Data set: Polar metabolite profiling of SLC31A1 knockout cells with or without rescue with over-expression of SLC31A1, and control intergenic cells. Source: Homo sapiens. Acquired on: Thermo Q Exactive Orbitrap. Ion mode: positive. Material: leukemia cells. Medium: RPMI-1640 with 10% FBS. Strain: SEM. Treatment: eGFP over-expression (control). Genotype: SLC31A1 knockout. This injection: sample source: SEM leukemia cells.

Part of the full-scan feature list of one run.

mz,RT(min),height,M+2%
144.982,0.21,2.6e7,45
124.087,0.39,1.2e7,-
85.076,0.39,8.5e6,-
85.076,0.71,2.4e7,-
98.071,0.71,1.4e7,-
103.087,0.71,6.7e6,-
119.081,0.71,3.4e6,-
112.087,0.81,1.5e7,-
103.087,1.25,5.3e6,-
112.087,1.31,1.4e7,-
85.076,1.50,2.0e7,-
112.087,1.50,1.5e7,-
103.086,1.50,5.6e6,-
83.060,1.52,6.5e6,-
904.590,1.58,7.8e6,23
836.547,1.58,4.2e6,-
838.560,1.58,3.4e6,-
885.367,1.58,3.2e6,-
790.563,1.60,7.9e6,-
627.534,1.60,6.9e6,19
902.393,1.60,5.5e6,19
808.585,1.63,7.3e7,-
810.600,1.63,7.0e7,-
806.569,1.63,3.9e7,-
834.600,1.63,3.8e7,-
784.584,1.63,3.7e7,-
832.585,1.63,3.1e7,-
391.284,1.63,2.2e7,-
783.572,1.63,2.0e7,-
836.614,1.63,1.9e7,-
780.554,1.63,1.3e7,-
766.537,1.63,9.4e6,-
794.605,1.63,8.3e6,-
768.589,1.63,6.8e6,-
856.584,1.63,6.2e6,-
87.399,1.63,6.1e6,-
149.023,1.63,5.6e6,-
854.569,1.63,5.2e6,-
792.590,1.63,5.0e6,-
750.541,1.63,4.9e6,-
794.567,1.63,4.8e6,-
804.553,1.63,4.3e6,-
830.569,1.63,4.0e6,-
81.394,1.63,3.9e6,-
796.583,1.63,3.9e6,-
860.616,1.63,3.5e6,-
858.598,1.63,3.3e6,-
87.511,1.63,2.9e6,-
767.577,1.63,2.8e6,-
719.541,1.63,2.8e6,-
84.285,1.63,2.8e6,-
730.538,1.66,1.3e7,-
862.628,1.66,4.1e6,-
705.526,1.66,2.9e6,-
634.452,1.68,3.5e6,-
766.574,1.71,5.2e6,-
795.609,1.71,4.9e6,-
720.552,1.71,3.8e6,-
590.426,1.71,3.2e6,-
125.000,1.71,2.9e6,-
760.584,1.74,3.0e8,13
786.600,1.74,1.8e8,-
788.615,1.74,1.3e8,13
732.553,1.74,1.1e8,-
758.569,1.74,7.8e7,-
782.569,1.74,4.0e7,-
706.538,1.74,3.0e7,11
746.569,1.74,2.9e7,16
812.614,1.74,2.7e7,-
772.585,1.74,1.6e7,-
774.600,1.74,1.6e7,10
768.553,1.74,1.5e7,-
744.553,1.74,1.4e7,-
184.073,1.74,1.2e7,-
814.630,1.74,1.1e7,25
746.605,1.74,1.1e7,13
84.509,1.74,1.1e7,-
756.553,1.74,8.6e6,-
718.574,1.74,8.2e6,-
84.507,1.74,7.2e6,-
704.525,1.74,6.8e6,-
792.554,1.74,6.4e6,-
701.558,1.74,6.2e6,-
87.399,1.74,6.2e6,-
796.620,1.74,6.1e6,-
744.590,1.74,6.0e6,-
718.538,1.74,5.9e6,-
731.542,1.74,5.9e6,-
724.527,1.74,5.6e6,-
813.683,1.74,5.5e6,26
84.620,1.74,4.7e6,-
678.474,1.74,4.6e6,-
87.398,1.74,4.2e6,-
87.623,1.74,4.0e6,-
798.599,1.74,3.7e6,-
361.222,1.74,3.6e6,-
722.507,1.74,3.6e6,-
84.619,1.74,3.3e6,-
716.559,1.74,3.2e6,-
731.606,1.74,2.8e6,-
393.286,1.76,9.0e7,3
703.574,1.76,7.9e7,13
376.259,1.76,3.7e7,3
343.154,1.76,9.7e6,-
752.558,1.76,8.0e6,21
800.615,1.76,5.1e6,30
650.439,1.76,4.0e6,-
675.543,1.76,3.7e6,-
772.621,1.76,3.4e6,-
676.454,1.76,3.1e6,-
774.636,1.76,2.8e6,-
421.317,1.79,5.9e6,-
352.160,1.79,4.5e6,-
163.075,1.84,2.2e7,-
118.065,1.84,7.9e6,-
530.288,1.84,6.2e6,-
474.009,1.84,3.4e6,-
322.201,1.84,3.2e6,-
149.060,1.87,1.2e8,-
315.122,1.87,3.8e7,3
366.285,1.87,3.7e7,3
332.149,1.87,2.9e7,3
524.371,1.87,9.9e6,6
360.180,1.87,7.9e6,-
85.076,1.87,7.3e6,-
311.185,1.87,6.0e6,-
105.033,1.87,4.9e6,-
522.355,1.87,4.8e6,-
608.390,1.87,2.8e6,-
320.243,1.89,7.7e6,-
218.138,1.89,5.3e6,-
316.211,1.89,4.5e6,-
124.087,1.92,1.0e7,-
228.196,1.92,8.7e6,-
496.340,1.92,6.9e6,-
152.107,1.97,5.0e6,-
224.164,1.97,2.9e6,-
264.078,2.00,1.2e7,32
243.108,2.00,7.4e6,-
361.183,2.00,6.6e6,-
251.185,2.00,6.1e6,-
245.124,2.00,5.8e6,-
159.076,2.00,3.3e6,-
275.135,2.00,3.0e6,-
274.201,2.03,4.1e8,1
242.175,2.03,7.5e7,-
335.106,2.03,5.7e7,5
160.042,2.03,4.3e7,4
176.070,2.03,2.2e7,-
380.164,2.03,1.0e7,-
357.088,2.03,9.1e6,-
297.130,2.03,8.8e6,-
202.118,2.03,6.4e6,-
329.156,2.03,6.4e6,-
413.189,2.03,5.4e6,-
159.113,2.03,5.1e6,-
359.166,2.03,4.8e6,-
327.141,2.03,4.7e6,-
114.037,2.03,3.4e6,-
476.306,2.03,3.1e6,-
170.117,2.05,1.9e8,-
432.280,2.05,4.5e6,-
111.080,2.05,3.9e6,-
274.216,2.05,3.0e6,-
309.126,2.08,3.5e6,-
433.215,2.08,2.9e6,-
228.159,2.11,1.1e8,-
226.180,2.11,1.8e7,-
213.098,2.11,1.4e7,-
244.190,2.11,1.1e7,-
401.189,2.11,6.2e6,-
388.254,2.11,5.6e6,-
193.143,2.11,4.0e6,-
322.209,2.11,3.5e6,-
487.224,2.11,3.4e6,-
274.151,2.11,3.3e6,-
126.055,2.11,2.9e6,-
459.068,2.13,2.3e7,8
169.072,2.13,1.7e7,-
233.124,2.13,1.1e7,-
201.098,2.13,7.8e6,-
344.228,2.13,6.8e6,-
520.509,2.13,6.6e6,-
99.055,2.13,4.9e6,-
369.163,2.13,4.7e6,-
349.183,2.13,3.7e6,-
315.141,2.13,3.6e6,-
265.150,2.13,3.0e6,-
239.149,2.16,2.1e7,-
285.130,2.16,1.3e7,25
199.082,2.16,1.3e7,-
253.104,2.16,1.2e7,-
231.109,2.16,1.2e7,-
443.197,2.16,1.1e7,-
73.076,2.16,1.1e7,-
112.087,2.16,1.0e7,-
371.165,2.16,9.6e6,-
357.163,2.16,9.1e6,-
317.156,2.16,8.9e6,-
271.115,2.16,8.9e6,-
